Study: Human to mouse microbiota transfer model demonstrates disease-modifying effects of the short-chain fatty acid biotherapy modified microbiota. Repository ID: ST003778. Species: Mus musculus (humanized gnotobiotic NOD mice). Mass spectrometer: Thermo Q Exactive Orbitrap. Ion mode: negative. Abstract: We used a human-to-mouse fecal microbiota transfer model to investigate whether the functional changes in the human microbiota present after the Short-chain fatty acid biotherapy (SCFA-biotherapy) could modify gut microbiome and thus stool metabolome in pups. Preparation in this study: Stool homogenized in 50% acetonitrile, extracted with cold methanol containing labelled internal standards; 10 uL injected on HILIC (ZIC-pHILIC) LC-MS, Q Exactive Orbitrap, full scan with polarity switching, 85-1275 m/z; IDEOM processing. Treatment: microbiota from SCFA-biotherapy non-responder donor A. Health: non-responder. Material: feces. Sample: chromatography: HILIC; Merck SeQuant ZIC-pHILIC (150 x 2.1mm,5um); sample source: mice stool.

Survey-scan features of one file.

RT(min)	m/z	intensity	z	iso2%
8.45	183.030	1.2e6	-	-
8.45	275.125	5.1e5	-	-
8.45	154.062	4.1e5	-	-
8.45	450.139	3.5e5	-	-
8.46	399.101	1.1e6	-	-
8.46	579.134	8.4e5	-	-
8.46	383.126	6.3e5	-	-
8.46	293.087	5.3e5	-	-
8.46	293.114	4.6e5	-	-
8.46	396.101	3.8e5	-	-
8.46	257.102	3.3e5	-	-
8.46	291.109	3.1e5	-	-
8.48	216.051	1.9e6	-	-
8.48	136.991	6.1e5	-	-
8.48	567.134	5.3e5	-	-
8.48	377.155	4.1e5	-	-
8.48	262.093	3.1e5	-	-
8.49	212.093	2.9e6	-	-
8.49	244.046	5.2e5	-	-
8.49	410.145	5.1e5	-	-
8.49	272.060	5.0e5	-	-
8.49	260.086	5.0e5	-	-
8.49	519.133	4.7e5	-	-
8.49	290.103	3.8e5	-	-
8.49	184.025	3.4e5	-	-
8.51	385.113	2.2e6	1	-
8.51	173.053	1.1e6	-	-
8.51	190.072	9.3e5	-	-
8.51	227.201	6.7e5	-	-
8.51	276.145	4.9e5	-	-
8.51	447.171	4.8e5	-	-
8.51	318.118	4.4e5	-	-
8.51	191.092	4.3e5	-	-
8.51	281.033	2.9e5	-	-
8.52	315.167	4.7e5	-	-
8.52	191.083	4.3e5	-	-
8.52	309.145	4.2e5	-	-
8.52	245.103	3.3e5	-	-
8.54	386.145	6.1e5	-	-
8.54	563.146	5.2e5	-	-
8.54	157.087	5.0e5	-	-
8.54	243.098	4.2e5	-	-
8.54	271.130	4.2e5	-	-
8.54	210.040	3.3e5	-	-
8.55	232.083	2.6e6	-	-
8.55	348.116	1.1e6	-	-
8.55	129.019	5.7e5	-	-
8.55	219.106	4.4e5	-	-
8.55	111.009	4.3e5	-	-
8.55	267.123	3.5e5	-	-
8.55	466.134	3.3e5	-	-
8.55	213.096	3.1e5	-	-
8.57	217.083	1.7e6	-	-
8.57	108.045	4.8e5	-	-
8.57	287.125	4.3e5	-	-
8.57	235.119	4.1e5	-	-
8.57	112.040	3.5e5	-	-
8.58	385.142	1.5e6	-	-
8.58	249.087	1.3e6	-	-
8.58	306.146	8.9e5	-	-
8.58	290.067	7.0e5	-	-
8.58	255.070	5.0e5	-	-
8.58	219.006	4.3e5	-	-
8.58	325.140	4.0e5	-	-
8.58	315.107	3.7e5	-	-
8.58	356.093	3.6e5	-	-
8.58	413.155	3.6e5	-	-
8.58	96.970	3.4e5	-	-
8.58	170.046	3.2e5	-	-
8.60	206.997	1.8e6	-	-
8.60	262.119	8.0e5	-	-
8.60	333.109	3.8e5	-	-
8.61	342.131	6.4e5	-	-
8.61	132.066	6.4e5	-	-
8.61	178.051	5.1e5	-	-
8.61	164.071	4.1e5	-	-
8.61	339.120	4.0e5	-	-
8.61	248.103	3.7e5	-	-
8.63	111.020	2.8e6	-	-
8.63	258.070	5.6e5	-	-
8.63	282.146	5.5e5	-	-
8.63	244.072	4.7e5	-	-
8.63	253.083	3.8e5	-	-
8.63	223.072	3.5e5	-	-
8.63	204.059	3.5e5	-	-
8.63	290.124	3.2e5	-	-
8.64	244.130	1.8e6	-	-
8.64	221.012	1.1e6	-	-
8.64	285.061	9.6e5	-	-
8.64	299.125	8.3e5	-	-
8.64	337.140	5.3e5	-	-
8.64	421.132	4.7e5	-	-
8.64	557.142	4.5e5	-	-
8.64	359.145	4.4e5	-	-
8.66	261.061	1.5e6	-	-
8.66	597.144	9.1e5	1	-
8.66	221.093	5.8e5	-	-
8.66	162.077	5.3e5	-	-
8.66	116.934	5.1e5	-	-
8.66	103.003	3.3e5	-	-
8.66	121.029	3.2e5	-	-
8.66	240.099	2.9e5	-	-
8.68	142.051	2.5e6	-	-
8.68	163.040	1.6e6	-	-
8.68	317.113	1.2e6	-	-
8.68	219.087	7.0e5	-	-
8.68	381.130	4.6e5	-	-
8.68	212.103	4.5e5	-	-
8.68	117.019	4.4e5	-	-
8.68	301.056	3.8e5	-	-
8.68	345.178	3.6e5	-	-
8.68	221.057	3.6e5	-	-
8.68	260.086	3.5e5	-	-
8.68	306.096	2.9e5	-	-
8.68	227.103	2.7e5	-	-
8.69	96.045	8.8e5	-	-
8.69	215.066	7.2e5	-	-
8.69	251.103	5.7e5	-	-
8.69	248.078	4.3e5	-	-
8.69	178.060	4.3e5	-	-
8.69	291.071	3.8e5	-	-
8.69	125.043	3.2e5	-	-
8.69	293.034	2.9e5	-	-
8.69	171.078	2.8e5	-	-
8.71	202.108	2.8e6	1	-
8.71	287.092	1.9e6	-	-
8.71	349.161	4.8e5	-	-
8.71	199.080	3.7e5	-	-
8.71	334.114	3.6e5	-	-
8.72	165.041	1.8e6	-	-
8.72	401.105	1.0e6	-	-
8.72	198.041	7.6e5	-	-
8.72	270.110	7.0e5	-	-
8.72	486.209	6.5e5	-	-
8.72	296.077	6.0e5	-	-
8.72	179.082	5.3e5	-	-
8.72	335.136	4.9e5	-	-
8.72	181.034	4.2e5	-	-
8.72	137.035	3.3e5	-	-
8.72	309.099	3.0e5	-	-
8.74	139.040	1.6e6	-	-
8.74	191.002	1.4e6	-	-
8.74	177.068	6.3e5	-	-
8.74	140.035	3.2e5	-	-
8.74	379.149	3.0e5	-	-
8.74	206.082	2.8e5	-	-
8.75	157.050	9.6e5	-	-
8.75	182.082	8.1e5	-	-
8.75	204.033	4.9e5	-	-
8.75	227.023	4.0e5	-	-
8.75	111.045	3.8e5	-	-
8.75	238.108	3.6e5	-	-
8.75	365.087	3.6e5	-	-
8.75	179.056	3.0e5	-	-
8.75	273.110	3.0e5	-	-
8.77	177.022	2.8e6	-	-
8.77	315.065	1.8e6	-	-
8.77	298.091	1.2e6	-	-
8.77	125.900	9.5e5	-	-
8.77	306.119	5.0e5	-	-
8.77	413.156	3.7e5	-	-
8.78	380.098	1.4e6	-	-
8.78	153.039	5.4e5	-	-
8.78	169.062	5.1e5	-	-
8.78	379.123	4.7e5	-	-
8.78	292.049	4.3e5	-	-
8.78	291.109	3.7e5	-	-
8.78	247.028	3.1e5	-	-
8.78	563.141	3.0e5	-	-
8.78	245.103	3.0e5	-	-
8.80	206.046	1.7e6	-	-
8.80	117.056	7.7e5	-	-
8.80	222.125	3.3e5	-	-
8.80	219.124	3.2e5	-	-
8.80	342.090	3.2e5	-	-
8.80	214.081	2.8e5	-	-
8.81	408.114	2.3e6	1	-
8.81	160.007	8.0e5	-	-
8.83	215.129	5.6e5	-	-
8.83	257.115	3.1e5	-	-
8.83	112.053	3.0e5	-	-
8.83	739.496	2.9e5	-	-
8.84	174.077	1.3e6	-	-
8.84	99.045	1.3e6	-	-
8.84	341.134	7.4e5	-	-
8.84	351.039	6.0e5	-	-
8.84	206.075	4.7e5	-	-
8.84	207.077	4.4e5	-	-
8.84	450.140	3.5e5	-	-
8.84	174.049	3.3e5	-	-
8.84	223.046	2.9e5	-	-
8.86	181.017	2.6e6	-	-
8.86	157.014	2.5e6	-	-
8.86	181.050	2.0e6	-	-
8.86	331.102	1.9e6	-	-
8.86	202.029	1.2e6	-	-
8.86	85.029	3.9e5	-	-
8.86	430.134	3.3e5	-	-
8.86	290.125	3.0e5	-	-
8.86	278.115	3.0e5	-	-
8.87	113.024	2.9e6	-	-
8.87	355.150	1.8e6	-	-
8.87	205.017	1.1e6	-	-
8.87	165.030	1.0e6	-	-
8.87	397.161	5.2e5	-	-
8.87	318.066	5.1e5	-	-
8.87	207.066	4.9e5	-	-
8.87	302.124	4.5e5	-	-
8.87	304.082	4.2e5	-	-
8.87	276.087	3.6e5	-	-
8.87	377.104	3.3e5	-	-
8.87	344.182	3.3e5	-	-
8.87	284.145	3.2e5	-	-
8.87	329.135	2.7e5	-	-
8.87	213.124	2.7e5	-	-
8.89	188.056	2.8e6	-	-
8.89	219.051	1.6e6	-	-
8.89	228.051	3.4e5	-	-
8.89	337.056	3.1e5	-	-
8.89	364.103	3.1e5	-	-
8.90	255.098	2.7e6	1	-
8.90	230.066	1.0e6	-	-
8.90	161.059	8.2e5	-	-
8.90	161.034	5.8e5	-	-
8.90	449.107	4.7e5	-	-
8.90	308.113	2.7e5	-	-
8.92	283.141	2.1e6	-	-
8.92	236.078	7.3e5	-	-
8.92	161.027	4.9e5	-	-
8.92	317.033	4.3e5	-	-
8.92	386.145	3.9e5	-	-
8.92	213.060	3.5e5	-	-
8.93	346.114	1.1e6	-	-
8.93	195.088	1.0e6	-	-
8.93	161.057	6.6e5	-	-
8.93	381.166	3.4e5	-	-
8.93	235.119	3.3e5	-	-
8.93	435.177	3.3e5	-	-
8.93	190.062	3.0e5	-	-
8.95	203.092	9.1e5	-	-
8.95	197.082	6.2e5	-	-
8.95	306.098	4.3e5	-	-
8.95	407.132	4.0e5	-	-
8.95	191.092	3.3e5	-	-
8.95	390.105	3.2e5	-	-
8.95	321.146	3.0e5	-	-
8.95	315.121	2.8e5	-	-
8.96	183.066	2.8e6	-	-
8.96	298.106	9.5e5	-	-
8.96	421.161	5.0e5	-	-
8.96	254.115	4.4e5	-	-
8.96	300.122	4.3e5	-	-
8.96	105.055	3.3e5	-	-
8.96	378.166	2.9e5	-	-
8.98	193.017	2.0e6	-	-
8.98	145.066	1.1e6	-	-
8.98	329.087	9.5e5	-	-
8.98	358.113	7.7e5	-	-
8.98	368.099	4.8e5	-	-
8.98	290.097	4.1e5	-	-
8.98	217.035	3.5e5	-	-
8.99	266.066	1.3e6	-	-
8.99	261.109	7.5e5	-	-
8.99	326.088	4.6e5	-	-
8.99	309.061	3.2e5	-	-
8.99	465.151	3.0e5	-	-
8.99	317.135	2.9e5	-	-
9.01	130.051	9.3e5	-	-
9.01	227.003	8.9e5	-	-
9.01	144.030	5.7e5	-	-
9.01	279.135	4.1e5	-	-
9.01	153.067	3.6e5	-	-
9.01	274.141	3.3e5	-	-
9.02	147.066	2.2e6	-	-
9.02	229.098	8.7e5	-	-
9.02	177.077	7.8e5	-	-
9.02	109.029	6.1e5	-	-
9.02	290.114	3.6e5	-	-
9.02	457.151	3.3e5	-	-
9.04	437.156	7.5e5	-	-
9.04	345.178	2.8e5	-	-
9.04	375.128	2.8e5	-	-
9.04	164.072	2.7e5	-	-
9.05	267.110	9.7e5	-	-
9.05	225.112	7.2e5	-	-
9.07	228.033	2.1e6	-	-
9.07	129.019	1.1e6	-	-
9.07	144.066	8.9e5	-	-
9.07	344.106	5.3e5	-	-
9.07	135.045	4.0e5	-	-
9.07	150.042	4.0e5	-	-
9.07	308.079	3.7e5	-	-
9.07	285.097	3.1e5	-	-
9.08	209.082	1.2e6	-	-
9.08	232.118	8.1e5	-	-
9.08	228.135	4.6e5	-	-
9.08	325.140	4.5e5	-	-
9.08	368.135	2.8e5	-	-
9.10	207.087	1.5e6	-	-
9.10	153.056	4.2e5	-	-
9.10	209.056	4.1e5	-	-
9.10	365.146	3.7e5	-	-
9.10	246.063	3.4e5	-	-
9.11	155.035	1.5e6	-	-
9.11	166.051	1.3e6	-	-
9.11	294.146	4.4e5	-	-
9.11	283.046	4.3e5	-	-
9.11	351.156	4.1e5	-	-
9.11	347.145	3.8e5	-	-
9.11	218.075	3.8e5	-	-
9.11	219.740	3.7e5	-	-
9.11	258.061	3.5e5	-	-
9.11	317.086	3.5e5	-	-
9.11	388.122	3.4e5	-	-
9.11	229.119	3.3e5	-	-
9.11	147.030	2.7e5	-	-
9.13	330.114	2.9e6	2	-
9.13	314.123	9.2e5	-	-
9.13	345.117	6.1e5	-	-
9.13	247.028	4.8e5	-	-
9.13	229.036	3.6e5	-	-
9.13	251.113	3.1e5	-	-
9.13	358.198	2.8e5	-	-
9.13	408.139	2.7e5	-	-
9.14	156.030	1.1e6	-	-
9.16	211.028	1.7e6	-	-
9.16	269.150	6.5e5	-	-
9.16	357.119	4.7e5	-	-
9.16	303.108	4.0e5	-	-
9.16	353.134	3.8e5	-	-
9.16	557.146	3.4e5	-	-
9.16	143.071	3.4e5	-	-
9.16	174.041	3.1e5	-	-
9.17	234.062	2.4e6	-	-
9.17	148.077	1.7e6	-	-
9.17	178.018	1.6e6	-	-
9.17	288.081	6.3e5	-	-
9.17	374.157	3.5e5	-	-
9.17	122.025	3.2e5	-	-
9.17	140.035	3.1e5	-	-
9.19	303.072	1.7e6	-	-
9.19	266.103	1.6e6	-	-
9.19	256.130	1.2e6	-	-
9.19	213.040	9.9e5	-	-
9.19	120.045	8.3e5	-	-
9.19	205.035	7.6e5	-	-
9.19	342.118	5.8e5	-	-
9.19	232.028	5.5e5	-	-
9.19	276.098	4.7e5	-	-
9.19	357.082	4.3e5	-	-
9.19	263.034	3.6e5	-	-
9.19	386.113	3.4e5	-	-
9.20	297.036	6.9e5	-	-
9.20	201.088	6.9e5	-	-
9.20	204.033	4.9e5	-	-
9.20	537.124	3.6e5	-	-
9.22	307.050	1.2e6	-	-
9.22	387.141	8.9e5	-	-
9.22	178.087	6.1e5	-	-
9.22	221.013	5.6e5	-	-
9.22	432.150	4.1e5	-	-
9.22	358.150	4.0e5	-	-
9.22	333.028	3.2e5	-	-
9.22	174.056	3.1e5	-	-
9.22	306.119	2.7e5	-	-
9.24	270.070	1.3e6	-	-
9.24	191.002	9.9e5	-	-
9.24	402.138	2.9e5	-	-
9.25	347.124	1.0e6	-	-
9.25	348.129	4.3e5	-	-
9.25	141.019	4.2e5	-	-
9.25	162.077	3.9e5	-	-
9.25	267.135	3.7e5	-	-
9.25	349.139	3.6e5	-	-
9.25	237.042	3.6e5	-	-
9.25	112.040	3.5e5	-	-
9.25	365.087	2.9e5	-	-
9.25	313.152	2.7e5	-	-
9.27	251.023	6.5e5	-	-
9.27	222.974	4.7e5	-	-
9.27	514.326	3.4e5	-	-
9.28	222.077	7.0e5	-	-
9.28	404.197	6.9e5	-	-
9.28	291.054	5.0e5	-	-
9.28	167.002	4.3e5	-	-
9.28	360.128	4.2e5	-	-
9.28	185.105	4.0e5	-	-
9.28	337.057	3.0e5	-	-
9.28	383.097	3.0e5	-	-
9.30	184.061	2.4e6	1	-
9.30	267.097	9.5e5	-	-
9.30	210.041	8.9e5	-	-
9.30	357.250	8.1e5	-	-
9.30	135.056	5.9e5	-	-
9.30	282.061	3.7e5	-	-
9.30	293.088	2.8e5	-	-
9.30	123.032	2.8e5	-	-
9.30	316.083	2.7e5	-	-
9.31	179.046	2.3e6	-	-
9.31	236.103	1.4e6	-	-
